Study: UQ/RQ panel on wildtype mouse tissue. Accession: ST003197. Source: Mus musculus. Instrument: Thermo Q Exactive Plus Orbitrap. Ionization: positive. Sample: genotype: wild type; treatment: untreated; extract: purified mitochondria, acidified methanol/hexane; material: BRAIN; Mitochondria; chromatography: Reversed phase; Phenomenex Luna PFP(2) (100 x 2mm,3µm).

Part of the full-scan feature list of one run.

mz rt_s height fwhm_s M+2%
800.544 37 1.0e5 7 -
868.475 37 8.3e4 4 -
882.502 37 6.2e4 1 -
846.488 37 5.7e4 1 -
926.525 37 5.2e4 1 -
775.537 37 8.7e4 1 -
773.574 37 5.6e4 3 -
768.320 37 5.4e4 3 -
768.785 37 4.9e4 3 -
738.577 38 8.3e4 2 -
834.258 38 5.6e4 2 -
764.502 38 5.5e4 2 -
860.492 38 8.8e4 3 -
831.555 38 5.9e4 1 -
776.265 38 4.8e4 3 -
907.598 38 4.6e4 2 -
877.551 38 8.2e4 3 -
803.565 38 5.4e4 5 -
848.551 38 5.2e4 1 -
774.534 38 1.3e5 5 -
774.549 38 1.4e5 3 -
874.494 38 6.4e4 4 -
760.809 38 1.3e5 2 -
934.527 38 4.1e4 5 -
869.485 38 4.8e4 3 -
800.535 39 7.6e4 1 -
828.525 39 4.9e4 1 -
844.528 39 5.5e4 1 -
862.638 39 5.3e4 2 -
853.508 39 4.8e4 2 -
821.587 39 4.7e4 1 -
749.541 39 6.6e4 3 -
768.320 39 6.1e4 2 -
900.560 39 4.2e4 5 -
834.261 39 5.6e4 1 -
889.579 39 1.1e5 8 -
830.558 39 1.1e5 6 -
738.575 39 8.1e4 3 -
773.574 39 6.9e4 2 -
817.702 39 6.9e4 4 -
765.529 39 6.0e4 4 -
727.545 39 5.6e4 22 -
768.784 39 4.8e4 2 -
852.507 40 8.1e4 4 -
603.288 40 4.1e4 3 -
621.303 40 9.0e4 2 -
816.552 40 5.1e4 1 -
903.570 40 6.7e4 3 -
880.507 40 6.3e4 1 -
880.519 40 5.8e4 3 -
890.455 40 4.9e4 3 -
610.183 40 4.6e4 6 -
928.586 40 5.4e4 7 -
620.437 40 4.2e4 3 -
869.489 40 4.0e4 1 -
820.586 41 8.5e4 7 -
768.844 41 7.5e4 1 -
773.584 41 6.8e4 2 -
775.578 41 6.3e4 1 -
637.551 41 4.1e4 8 -
889.610 41 1.6e5 3 -
957.629 41 8.4e4 1 -
764.502 41 5.6e4 1 -
774.529 41 1.4e5 0 -
803.563 41 4.6e4 2 -
772.581 41 1.6e5 7 -
865.629 41 6.3e4 3 -
775.554 41 6.3e4 1 -
958.622 41 7.6e4 2 -
911.558 41 5.5e4 2 -
877.543 41 6.0e4 1 -
913.615 41 5.4e4 2 -
765.520 41 4.2e4 6 -
868.478 41 5.3e4 1 -
897.628 41 4.8e4 2 -
839.559 41 1.2e5 1 -
602.272 41 1.1e5 1 -
927.757 41 9.5e4 33 -
957.612 42 6.0e4 1 -
666.387 42 4.2e4 1 -
738.579 42 8.2e4 5 -
701.286 42 5.1e4 2 -
610.253 42 1.4e5 2 -
616.185 42 1.3e5 2 36
621.211 42 8.3e4 2 -
623.368 42 7.0e4 2 -
662.407 42 5.7e4 2 -
671.323 42 5.7e4 1 -
685.311 42 5.2e4 2 -
649.398 42 4.7e4 2 -
625.208 42 4.7e4 1 -
862.626 42 5.9e4 0 -
918.550 42 4.7e4 1 -
611.254 42 4.2e4 1 -
874.722 42 1.0e5 55 -
626.218 42 8.4e4 2 -
648.199 43 7.4e4 2 -
824.616 43 6.0e4 4 -
814.664 43 1.2e5 9 -
810.915 43 8.2e4 13 -
925.525 43 5.5e4 1 -
632.225 43 5.1e4 3 -
850.545 43 7.5e4 3 -
716.552 43 4.1e4 1 -
875.730 43 6.9e4 18 -
818.578 43 6.4e4 3 -
880.518 43 6.4e4 2 -
861.640 43 1.5e5 11 -
735.846 43 8.2e4 22 -
902.567 43 1.5e5 24 -
868.479 43 5.3e4 1 -
832.240 43 4.9e4 13 -
602.271 43 8.2e4 3 -
636.541 43 8.0e4 19 -
875.496 43 4.5e4 1 -
734.781 44 1.3e5 18 -
816.545 44 9.2e4 2 -
761.818 44 8.1e4 24 -
852.510 44 6.0e4 2 -
907.586 44 5.8e4 2 -
889.577 44 1.4e5 9 -
928.585 44 7.0e4 4 -
868.492 44 5.8e4 2 -
676.528 44 4.8e4 3 -
826.581 44 4.5e4 1 -
903.584 44 9.2e4 1 -
903.571 44 8.0e4 3 -
601.334 44 5.8e4 3 -
851.555 44 5.5e4 2 -
892.493 44 4.9e4 2 -
900.562 44 4.9e4 3 -
877.550 44 8.6e4 13 -
738.587 44 8.2e4 1 -
749.541 44 8.1e4 2 -
926.529 44 7.8e4 2 -
817.702 44 8.1e4 17 -
875.506 44 6.6e4 2 -
881.516 44 6.2e4 11 -
852.521 44 5.9e4 1 -
979.576 44 6.0e4 2 -
820.586 44 9.0e4 1 -
776.265 44 4.9e4 2 -
600.505 45 6.0e4 4 -
824.564 45 5.9e4 1 -
804.566 45 1.2e5 11 -
854.564 45 6.4e4 6 -
850.560 45 1.2e5 3 -
907.585 45 6.5e4 1 -
886.548 45 8.9e4 13 -
851.544 45 5.6e4 1 -
826.572 45 5.3e4 2 -
925.514 45 1.1e5 5 -
822.550 45 7.1e4 2 -
880.521 45 6.6e4 2 -
934.530 45 4.9e4 2 -
853.498 45 4.1e4 1 -
741.524 45 6.6e4 5 -
816.538 45 1.1e5 4 -
878.548 46 5.1e4 2 -
830.523 46 1.4e5 1 -
801.552 46 1.0e5 4 -
704.555 46 8.9e4 1 -
818.556 46 6.7e4 3 -
803.564 46 5.4e4 6 -
912.561 46 5.2e4 1 -
775.528 46 1.1e5 3 -
828.537 46 5.9e4 2 -
907.583 46 5.5e4 1 -
875.496 46 5.3e4 1 -
908.526 46 4.9e4 2 -
706.542 46 8.9e4 21 -
853.504 46 4.3e4 2 -
765.518 47 4.4e4 2 -
861.619 47 1.2e5 1 -
817.548 47 4.4e4 4 -
890.457 47 5.7e4 1 -
981.588 47 4.7e4 2 -
775.553 47 9.9e4 3 -
872.553 47 6.2e4 3 -
933.582 47 4.6e4 1 -
749.543 47 6.2e4 2 -
875.495 47 4.9e4 2 -
772.561 48 1.4e5 1 -
820.585 48 8.2e4 5 -
903.579 48 7.9e4 1 -
831.554 48 6.9e4 2 -
862.643 48 4.5e4 3 -
880.506 48 6.8e4 1 -
802.570 48 9.6e4 13 -
738.576 49 7.8e4 4 -
925.503 49 6.4e4 1 -
614.274 49 4.7e4 2 -
600.288 49 6.0e4 2 -
900.560 49 4.1e4 1 -
850.547 49 6.1e4 2 -
882.511 49 5.3e4 1 -
892.493 49 4.7e4 3 -
620.215 49 4.6e4 2 -
824.610 49 6.7e4 3 -
878.544 49 5.2e4 3 -
